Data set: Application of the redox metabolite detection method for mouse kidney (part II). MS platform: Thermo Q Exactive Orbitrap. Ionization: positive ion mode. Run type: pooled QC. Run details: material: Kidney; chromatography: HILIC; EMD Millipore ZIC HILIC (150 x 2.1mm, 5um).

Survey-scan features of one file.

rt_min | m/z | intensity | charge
0.07 | 74.080 | 1.6e5 | -
0.14 | 129.091 | 5.1e4 | -
0.16 | 242.284 | 3.4e4 | -
0.19 | 734.568 | 5.5e4 | -
0.19 | 148.025 | 4.5e4 | -
0.19 | 410.186 | 3.6e4 | -
0.19 | 766.691 | 3.4e4 | -
0.19 | 217.107 | 3.4e4 | -
0.21 | 274.910 | 5.1e4 | -
0.21 | 489.358 | 4.1e4 | -
0.21 | 177.054 | 3.8e4 | -
0.21 | 143.118 | 2.9e4 | -
0.24 | 149.013 | 2.2e5 | -
0.24 | 574.494 | 4.2e4 | -
0.24 | 186.952 | 4.1e4 | -
0.26 | 177.045 | 1.1e5 | -
0.26 | 130.966 | 6.3e4 | -
0.29 | 838.783 | 5.3e4 | -
0.29 | 127.112 | 4.4e4 | -
0.29 | 139.075 | 4.0e4 | -
0.29 | 452.394 | 3.6e4 | -
0.31 | 408.368 | 4.4e4 | -
0.31 | 185.153 | 4.0e4 | -
0.31 | 685.202 | 2.9e4 | -
0.34 | 189.123 | 3.2e4 | -
0.34 | 145.985 | 3.0e4 | -
0.34 | 306.181 | 2.8e4 | -
0.36 | 228.101 | 4.9e4 | -
0.36 | 170.117 | 4.8e4 | -
0.36 | 422.869 | 3.9e4 | -
0.36 | 280.104 | 3.8e4 | -
0.36 | 274.257 | 3.3e4 | -
0.36 | 294.264 | 3.0e4 | -
0.39 | 74.080 | 1.6e5 | -
0.39 | 155.154 | 7.0e4 | -
0.39 | 506.420 | 4.1e4 | -
0.39 | 88.112 | 3.7e4 | -
0.39 | 168.123 | 3.4e4 | -
0.39 | 109.101 | 3.4e4 | -
0.41 | 151.012 | 9.2e4 | -
0.44 | 115.112 | 3.2e4 | -
0.46 | 278.269 | 4.6e4 | -
0.46 | 300.201 | 3.6e4 | -
0.46 | 186.185 | 3.5e4 | -
0.46 | 202.144 | 3.4e4 | -
0.49 | 223.063 | 4.1e4 | -
0.49 | 344.228 | 2.9e4 | -
0.51 | 186.952 | 3.8e4 | -
0.51 | 199.123 | 2.9e4 | -
0.54 | 168.138 | 4.4e4 | -
0.54 | 758.221 | 3.8e4 | -
0.54 | 846.753 | 3.5e4 | -
0.54 | 193.122 | 3.1e4 | -
0.54 | 382.316 | 3.0e4 | -
0.54 | 122.060 | 2.8e4 | -
0.56 | 74.104 | 4.5e4 | -
0.56 | 173.153 | 4.5e4 | -
0.56 | 270.315 | 3.5e4 | -
0.56 | 342.170 | 3.4e4 | -
0.59 | 315.253 | 3.3e4 | -
0.59 | 388.341 | 3.3e4 | -
0.59 | 114.066 | 3.3e4 | -
0.59 | 865.803 | 3.2e4 | -
0.59 | 126.091 | 3.1e4 | -
0.59 | 934.872 | 2.8e4 | -
0.61 | 74.100 | 2.0e5 | -
0.61 | 233.174 | 4.6e4 | -
0.61 | 194.154 | 3.7e4 | -
0.64 | 313.175 | 3.5e4 | -
0.64 | 384.253 | 3.3e4 | -
0.66 | 166.144 | 3.8e4 | -
0.69 | 890.815 | 4.2e4 | -
0.71 | 821.741 | 3.9e4 | -
0.71 | 129.102 | 3.9e4 | -
0.71 | 215.164 | 3.9e4 | -
0.71 | 198.001 | 3.7e4 | -
0.71 | 338.342 | 3.3e4 | -
0.71 | 121.101 | 2.7e4 | -
0.74 | 212.164 | 4.6e4 | -
0.74 | 274.257 | 3.3e4 | -
0.74 | 115.112 | 3.2e4 | -
0.74 | 195.088 | 3.0e4 | -
0.74 | 169.086 | 3.0e4 | -
0.79 | 417.377 | 3.8e4 | -
0.79 | 287.221 | 3.2e4 | -
0.79 | 262.143 | 2.9e4 | -
0.81 | 237.169 | 4.7e4 | -
0.84 | 231.206 | 2.7e4 | -
0.86 | 253.179 | 3.9e4 | -
0.86 | 116.071 | 3.4e4 | -
0.86 | 235.913 | 3.4e4 | -
0.86 | 229.235 | 3.0e4 | -
0.86 | 510.311 | 2.9e4 | -
0.89 | 101.071 | 5.3e4 | -
0.89 | 289.248 | 2.9e4 | -
0.89 | 234.134 | 2.8e4 | -
0.91 | 292.284 | 3.2e4 | -
0.91 | 574.494 | 3.2e4 | -
0.91 | 142.086 | 3.0e4 | -
0.91 | 685.203 | 2.7e4 | -
